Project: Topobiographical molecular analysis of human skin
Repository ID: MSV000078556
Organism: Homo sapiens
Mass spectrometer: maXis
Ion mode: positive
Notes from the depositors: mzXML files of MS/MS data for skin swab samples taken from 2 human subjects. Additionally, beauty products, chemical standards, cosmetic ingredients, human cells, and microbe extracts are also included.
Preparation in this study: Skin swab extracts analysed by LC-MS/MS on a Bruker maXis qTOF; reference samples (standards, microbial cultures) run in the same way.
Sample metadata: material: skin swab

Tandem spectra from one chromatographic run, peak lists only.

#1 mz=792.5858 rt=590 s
strong (>30%): 309.278 790.677 792.592
medium (5-30%): 141.114 227.200 227.244 310.281 411.393 421.822 499.337 790.568
weak (<5%): 97.101 167.066 217.098 435.322 487.694 774.648 788.655

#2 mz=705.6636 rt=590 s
strong (>30%): 141.112 365.135
medium (5-30%): 112.086 142.116 175.130 227.196 282.278 301.221 309.275 309.333 311.291 366.140 367.137 412.365 565.569 702.632 703.618
weak (<5%): 261.205

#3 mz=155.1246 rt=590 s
strong (>30%): 155.127
medium (5-30%): 112.087 113.963 116.959 126.100
weak (<5%): 128.085

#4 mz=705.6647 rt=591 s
strong (>30%): 141.111 227.201 365.135
medium (5-30%): 112.086 142.116 233.172 243.174 269.722 282.274 309.275 310.314 366.137 379.247 566.569 570.977 659.424 702.632 705.670

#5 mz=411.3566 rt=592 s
strong (>30%): 411.360
medium (5-30%): 107.966 161.094 275.272
weak (<5%): 105.074 115.054 129.066 161.130 184.115 226.949 228.965 240.910 243.938 257.188 273.023 325.294 394.374 396.295

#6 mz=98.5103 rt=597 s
strong (>30%): 90.007 90.127

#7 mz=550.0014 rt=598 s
strong (>30%): 526.991 527.489 538.502 539.000
medium (5-30%): 115.960 116.959 133.967 453.949 454.940 509.982 529.495 533.994 537.003 537.501 537.996 540.497 545.959 549.998

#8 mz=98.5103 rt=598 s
strong (>30%): 89.011 90.008

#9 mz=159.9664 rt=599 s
strong (>30%): 97.968 141.957
medium (5-30%): 96.960 98.968 101.945 105.034 108.958 113.961 114.974 116.971 117.935 124.965 126.972 128.951 131.973 135.944 136.956 159.966

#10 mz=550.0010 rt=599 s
strong (>30%): 526.991 527.491 538.499
medium (5-30%): 115.959 133.969 166.938 321.931 453.951 508.982 526.426 527.986 529.498 536.998 537.510 537.992 538.998 539.503 545.508

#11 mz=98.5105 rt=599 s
strong (>30%): 90.010 95.949

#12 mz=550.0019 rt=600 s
strong (>30%): 526.990 538.499
medium (5-30%): 115.958 133.969 507.978 518.496 525.996 526.490 527.490 527.991 529.498 531.501 534.002 536.999 539.001 539.496 539.995 550.007
